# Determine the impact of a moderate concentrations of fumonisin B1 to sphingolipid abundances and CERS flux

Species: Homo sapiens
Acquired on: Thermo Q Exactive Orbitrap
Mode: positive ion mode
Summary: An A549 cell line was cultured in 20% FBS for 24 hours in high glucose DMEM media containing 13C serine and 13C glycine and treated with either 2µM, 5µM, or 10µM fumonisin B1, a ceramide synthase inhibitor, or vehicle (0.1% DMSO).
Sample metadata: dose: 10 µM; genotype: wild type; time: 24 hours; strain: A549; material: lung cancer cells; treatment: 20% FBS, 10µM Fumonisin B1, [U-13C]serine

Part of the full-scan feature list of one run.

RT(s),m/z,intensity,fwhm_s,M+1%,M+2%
743,680.481,7.5e7,5,46,10
743,1342.929,5.4e7,4,92,47
743,723.512,5.3e6,5,54,-
743,2005.379,1.9e6,4,157,-
743,1514.155,4.2e6,4,96,80
743,1325.903,1.7e6,4,84,59
744,794.710,3.0e7,5,45,12
744,794.606,1.8e7,6,50,-
744,785.655,1.2e7,8,52,48
744,888.649,5.0e6,7,62,21
744,752.560,1.2e8,5,51,42
744,772.622,3.8e7,6,49,13
744,774.542,7.4e6,5,45,18
744,820.623,4.7e6,10,59,-
744,1504.113,4.6e6,4,106,-
745,611.540,7.8e6,5,44,10
746,838.633,2.1e7,11,50,16
746,599.611,7.4e6,4,38,10
746,581.600,1.2e7,4,38,10
747,770.572,1.4e7,5,49,83
747,788.335,8.3e6,4,29,7
747,1540.170,3.9e6,5,98,87
747,805.360,3.8e6,5,35,-
747,1498.120,2.3e6,5,110,-
747,1276.355,1.7e6,10,-,-
747,796.622,2.3e7,5,50,16
747,629.551,3.5e6,5,46,17
747,826.633,3.1e6,15,-,-
747,1550.212,2.3e6,6,94,46
747,1277.356,2.2e6,12,98,-
747,1451.066,2.0e6,6,114,51
748,757.586,1.8e6,5,20,-
748,1558.174,2.0e6,5,77,83
749,788.618,6.3e8,6,50,14
749,746.571,1.1e8,6,52,74
749,605.551,3.1e7,6,46,10
749,810.599,3.1e7,8,45,-
749,1576.228,2.3e7,5,88,52
749,1534.180,9.9e6,5,102,-
749,1494.141,7.5e6,4,83,56
749,778.577,7.4e6,6,48,-
749,1492.133,4.3e6,5,109,-
749,589.567,1.9e6,5,34,-
750,780.582,3.6e6,10,42,-
750,826.573,2.6e6,9,46,12
751,796.586,4.2e6,6,66,86
752,770.559,3.1e6,6,25,-
752,758.607,2.8e6,11,49,-
752,716.560,2.7e6,6,52,20
753,811.670,2.8e7,7,57,54
753,776.618,4.8e6,7,45,14
753,549.489,2.2e6,7,38,-
753,584.526,2.1e6,7,39,11
753,1602.243,1.7e6,6,104,41
754,822.638,4.0e6,6,57,-
754,631.567,2.7e6,7,47,11
754,833.652,2.0e6,8,56,67
755,772.587,1.3e7,6,49,48
755,814.633,1.1e8,7,52,14
755,836.615,1.1e7,8,47,-
755,760.623,4.6e6,7,45,9
756,864.649,7.5e6,15,58,17
757,960.291,1.7e7,5,31,7
757,977.318,1.3e7,5,34,6
757,982.273,2.5e6,4,42,6
757,803.666,4.8e6,6,59,92
757,773.655,2.6e6,6,51,29
757,776.559,2.1e6,5,48,-
757,787.671,2.0e6,6,-,-
758,754.576,1.4e7,6,51,34
760,799.670,1.1e7,7,47,60
760,782.652,1.8e6,5,57,70
761,831.688,3.6e6,10,-,-
761,704.561,2.4e6,5,51,63
763,798.639,4.2e6,7,46,-
764,890.665,4.2e6,11,54,16
766,565.568,1.6e7,5,39,7
766,748.623,1.5e7,6,47,10
766,802.634,9.8e6,8,48,13
766,770.605,1.8e6,7,47,-
767,829.681,4.6e6,12,52,-
767,587.550,2.3e6,5,40,-
768,758.224,1.5e7,5,73,54
768,522.598,3.6e6,6,41,6
768,589.557,1.9e6,6,44,7
768,730.576,2.6e7,6,47,29
768,752.559,4.8e6,6,-,-
769,840.649,1.1e7,13,53,14
769,794.605,1.8e6,7,55,-
769,772.623,1.6e7,7,50,-
769,780.592,5.9e6,6,50,49
770,568.536,1.8e7,5,38,9
770,603.573,1.8e7,5,39,8
770,608.529,9.4e6,5,38,5
770,332.321,4.1e6,5,18,-
770,316.290,2.2e6,5,21,-
772,828.649,3.4e6,7,51,14
772,798.603,2.7e6,5,52,74
773,774.639,2.3e7,7,48,12
775,809.653,6.5e6,5,56,93
775,819.686,2.6e6,5,47,13
775,817.681,2.0e6,5,65,-
775,787.670,5.2e7,6,58,95
776,866.664,6.9e6,9,52,16
777,790.634,1.1e7,6,50,13
777,756.592,2.0e6,11,-,-
778,813.686,1.6e8,7,62,105
778,822.741,3.8e7,7,52,14
778,844.723,3.8e6,8,60,16
779,835.667,1.7e7,8,60,103
779,848.654,2.1e6,7,52,-
780,609.632,2.5e7,5,43,8
780,627.642,1.6e7,5,41,9
780,608.626,1.8e6,6,-,-
781,649.624,5.6e6,5,41,12
781,551.504,6.9e6,5,38,8
781,586.541,5.5e6,5,34,7
782,591.497,2.4e6,5,37,7
783,774.602,4.0e6,7,51,55
785,816.650,2.4e7,8,50,13
785,838.631,3.3e6,7,46,-
785,824.654,2.7e6,7,49,15
789,839.702,2.6e6,6,57,86
789,612.558,1.0e7,6,41,8
790,577.520,9.3e6,6,42,8
790,617.513,6.1e6,5,38,8
790,339.290,1.7e6,6,22,-
791,791.693,6.0e6,7,45,11
791,790.690,2.9e6,7,-,-
791,800.619,1.7e6,9,53,60
791,842.665,1.3e7,8,52,15
792,864.647,1.8e6,8,54,-
793,782.608,2.2e6,6,51,39
794,839.689,2.5e6,6,42,-
795,817.708,1.9e7,6,44,10
795,833.703,1.6e7,7,46,11
795,803.693,1.4e7,7,44,11
795,801.686,1.2e7,7,58,-
795,855.685,2.1e6,8,46,14
795,831.698,1.4e7,7,55,-
795,823.668,1.9e6,7,45,98
796,655.604,2.1e7,5,46,9
797,660.560,9.1e6,5,43,-
797,638.577,9.0e6,6,38,8
797,810.684,8.1e6,5,56,105
797,620.567,5.7e6,5,38,9
797,648.630,2.5e6,5,44,101
797,368.321,1.9e6,5,24,-
797,828.694,1.2e7,5,59,106
797,850.675,5.9e6,6,53,96
799,832.242,1.0e7,5,83,61
799,827.702,3.5e6,7,-,-
799,603.536,2.0e6,7,47,9
801,892.682,2.9e6,8,54,-
803,868.681,4.0e6,13,56,14
805,758.608,2.3e6,7,47,21
807,593.599,9.2e6,5,41,7
809,814.706,3.8e6,5,-,-
809,812.699,2.8e6,5,52,-
809,836.687,2.7e6,5,-,-
809,796.695,1.7e6,5,47,12
811,631.604,2.6e7,5,40,9
811,596.567,2.1e7,5,43,9
811,636.559,1.4e7,5,43,8
811,332.321,5.2e6,5,21,-
811,344.321,5.0e6,5,19,2
811,686.575,5.4e6,5,44,10
812,681.620,1.1e7,5,47,11
812,664.593,5.2e6,5,46,10
812,508.546,4.0e6,5,32,7
813,894.696,1.8e6,10,59,-
814,802.670,2.8e6,7,56,-
815,817.708,1.1e8,7,47,13
815,815.702,7.9e7,7,66,-
815,839.689,2.1e7,7,45,10
815,837.683,1.4e7,7,63,-
816,820.717,2.3e6,8,18,-
819,843.723,7.9e6,8,41,11
820,841.717,6.4e6,8,60,-
820,1332.323,1.8e6,4,81,45
821,637.663,3.8e7,6,47,10
821,655.674,2.5e7,5,48,10
821,677.656,1.4e7,6,48,9
821,636.657,2.8e6,5,-,-
821,619.652,2.0e6,5,45,11
821,654.668,1.9e6,6,-,-
823,632.626,2.8e6,5,40,10
823,650.637,2.0e6,5,37,10
825,579.536,5.9e6,5,42,8
825,614.573,5.2e6,5,42,8
825,619.528,3.8e6,5,37,7
826,844.681,7.6e6,11,51,12
831,906.262,6.0e6,5,85,72
834,870.697,9.2e6,10,56,16
834,640.589,3.2e6,7,41,9
834,605.552,2.8e6,6,40,8
834,645.545,2.3e6,6,40,9
835,819.725,5.3e6,8,42,10
838,650.637,2.6e6,5,38,5
841,831.725,2.8e6,9,45,12
